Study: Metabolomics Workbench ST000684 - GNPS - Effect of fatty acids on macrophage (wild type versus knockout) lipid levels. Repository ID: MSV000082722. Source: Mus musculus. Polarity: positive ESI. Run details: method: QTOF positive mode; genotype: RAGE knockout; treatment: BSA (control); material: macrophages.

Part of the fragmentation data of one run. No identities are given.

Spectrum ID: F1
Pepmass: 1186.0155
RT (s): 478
> 591.4970 (31)
> 591.5261 (11)
> 617.5131 (100)
> 831.6032 (3)
> 1186.0275 (72)

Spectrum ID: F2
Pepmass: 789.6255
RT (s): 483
> 184.0725 (14)
> 185.0744 (2)
> 186.0743 (1)
> 341.3220 (1)
> 603.5343 (3)
> 604.5357 (25)
> 605.5549 (11)
> 609.6276 (2)
> 610.5897 (1)
> 625.6211 (1)
> 627.6360 (4)
> 648.5967 (15)
> 695.5374 (1)
> 771.6577 (1)
> 787.0814 (2)
> 789.6172 (100)

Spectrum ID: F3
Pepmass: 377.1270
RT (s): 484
> 99.0913 (7)
> 149.0179 (3)
> 217.0519 (19)
> 256.9628 (100)
> 261.0305 (11)
> 261.0398 (11)
> 333.1519 (10)
> 342.3105 (15)
> 377.1222 (48)

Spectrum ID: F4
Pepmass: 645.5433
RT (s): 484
> 117.0658 (1)
> 171.1119 (1)
> 185.1319 (1)
> 189.1668 (2)
> 203.1770 (3)
> 259.2393 (1)
> 269.2262 (7)
> 287.2357 (11)
> 341.3032 (18)
> 361.2699 (5)
> 362.2758 (6)
> 387.2845 (3)
> 388.2897 (2)
> 627.5284 (4)
> 628.5233 (2)
> 628.5511 (1)
> 628.6149 (2)
> 645.5373 (100)

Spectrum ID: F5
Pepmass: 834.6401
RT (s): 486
> 184.0732 (12)
> 389.3038 (26)
> 392.2922 (14)
> 392.3870 (19)
> 415.3161 (13)
> 443.3529 (38)
> 446.3415 (13)
> 518.8588 (21)
> 614.6255 (75)
> 615.6251 (17)
> 632.6356 (100)
> 633.6403 (26)
> 693.6158 (30)
> 794.5784 (19)
> 805.1330 (95)
> 805.6341 (73)
> 832.0135 (11)
> 832.5035 (9)

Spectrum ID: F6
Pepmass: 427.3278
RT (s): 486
> 86.0966 (2)
> 105.0291 (1)
> 118.9201 (4)
> 162.9442 (21)
> 184.0733 (3)
> 185.1107 (4)
> 222.0145 (5)
> 264.2679 (8)
> 265.2664 (4)
> 295.1982 (2)
> 295.2132 (2)
> 308.2117 (1)
> 406.3439 (1)
> 412.3277 (2)
> 418.3217 (24)
> 418.8218 (7)
> 418.8350 (2)
> 427.3252 (100)

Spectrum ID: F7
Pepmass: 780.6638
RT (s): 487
> 250.2544 (1)
> 252.2660 (1)
> 264.2683 (12)
> 266.2785 (1)
> 278.2815 (1)
> 282.2832 (1)
> 354.3843 (1)
> 389.3044 (1)
> 600.6028 (7)
> 602.6208 (2)
> 618.6125 (3)
> 639.5496 (1)
> 639.5687 (1)
> 737.5452 (2)
> 745.6279 (1)
> 780.6705 (100)

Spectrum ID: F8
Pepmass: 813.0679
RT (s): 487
> 184.0726 (100)
> 208.0081 (3)
> 341.3026 (8)
> 342.3115 (5)
> 627.5350 (12)
> 628.5365 (96)
> 632.6384 (4)
> 633.6279 (8)
> 633.6647 (7)
> 650.6332 (5)
> 650.6571 (6)
> 651.6479 (16)
> 794.6614 (4)
> 795.6505 (4)
> 795.6788 (4)

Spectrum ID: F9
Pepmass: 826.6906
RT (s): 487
> 184.0724 (24)
> 654.6136 (13)
> 655.6187 (3)
> 685.6092 (4)
> 778.6086 (27)
> 779.6146 (7)
> 815.6992 (100)
> 816.7035 (34)

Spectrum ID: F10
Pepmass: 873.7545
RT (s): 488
> 184.0721 (16)
> 815.6986 (100)
> 873.7420 (23)

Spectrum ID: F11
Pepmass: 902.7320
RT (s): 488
> 184.0724 (10)
> 815.6956 (38)
> 844.6776 (100)
> 902.7219 (41)

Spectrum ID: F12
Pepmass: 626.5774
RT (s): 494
> 295.2272 (4)
> 313.2711 (11)
> 325.2710 (18)
> 327.2886 (19)
> 339.2903 (17)
> 341.3047 (22)
> 353.3056 (9)
> 591.5378 (100)
> 609.5035 (3)
> 609.5389 (7)
> 609.5889 (4)
> 626.5750 (91)
